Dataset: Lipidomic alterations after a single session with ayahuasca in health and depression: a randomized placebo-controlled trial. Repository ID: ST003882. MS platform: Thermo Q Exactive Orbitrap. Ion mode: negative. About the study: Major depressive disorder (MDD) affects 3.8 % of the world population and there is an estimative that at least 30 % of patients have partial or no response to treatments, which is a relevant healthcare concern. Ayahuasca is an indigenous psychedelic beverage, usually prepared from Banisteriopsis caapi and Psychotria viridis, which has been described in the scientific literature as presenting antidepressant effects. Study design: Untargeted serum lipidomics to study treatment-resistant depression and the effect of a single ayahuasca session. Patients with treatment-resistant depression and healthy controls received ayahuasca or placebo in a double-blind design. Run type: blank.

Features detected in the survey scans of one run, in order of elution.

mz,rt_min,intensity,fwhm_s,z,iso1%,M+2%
158.127,13.49,1.6e5,9,-,-,-
423.179,13.50,2.3e5,13,-,-,-
453.227,13.50,2.2e5,8,-,-,-
371.207,13.50,2.0e5,18,-,-,-
421.051,13.50,2.0e5,7,-,-,-
225.114,13.50,1.5e5,5,-,-,-
346.996,13.50,1.5e5,7,-,-,-
682.013,13.52,2.7e5,12,-,-,-
494.225,13.52,2.7e5,7,-,-,-
475.255,13.52,2.0e5,16,-,-,-
445.244,13.52,1.8e5,13,-,-,-
257.052,13.52,1.7e5,17,-,-,-
509.253,13.52,1.6e5,12,-,-,-
375.166,13.52,1.6e5,11,-,-,-
345.156,13.53,2.5e5,5,-,-,-
353.137,13.53,2.1e5,13,-,-,-
218.043,13.53,2.1e5,18,-,-,-
616.989,13.53,2.0e5,17,-,-,-
522.256,13.53,1.7e5,12,-,-,-
401.181,13.53,1.6e5,5,-,-,-
287.114,13.53,1.4e5,7,-,-,-
670.574,13.54,4.0e5,4,-,-,-
514.305,13.54,3.3e5,6,-,-,-
660.553,13.54,2.9e5,7,-,-,-
478.229,13.54,2.7e5,7,-,-,-
365.137,13.54,2.6e5,13,-,-,-
331.176,13.54,2.5e5,7,-,-,-
415.234,13.54,2.5e5,18,-,-,-
515.301,13.54,2.3e5,8,-,-,-
452.214,13.54,2.2e5,9,-,-,-
525.247,13.54,2.0e5,9,-,-,-
449.195,13.54,1.9e5,4,-,-,-
367.153,13.54,1.7e5,13,-,-,-
450.198,13.54,1.7e5,11,-,-,-
572.944,13.54,1.6e5,7,-,-,-
610.308,13.54,1.6e5,7,-,-,-
866.590,13.54,1.4e5,4,-,-,-
436.183,13.54,1.4e5,12,-,-,-
554.282,13.54,1.3e5,4,-,-,-
451.211,13.55,2.7e5,11,-,-,-
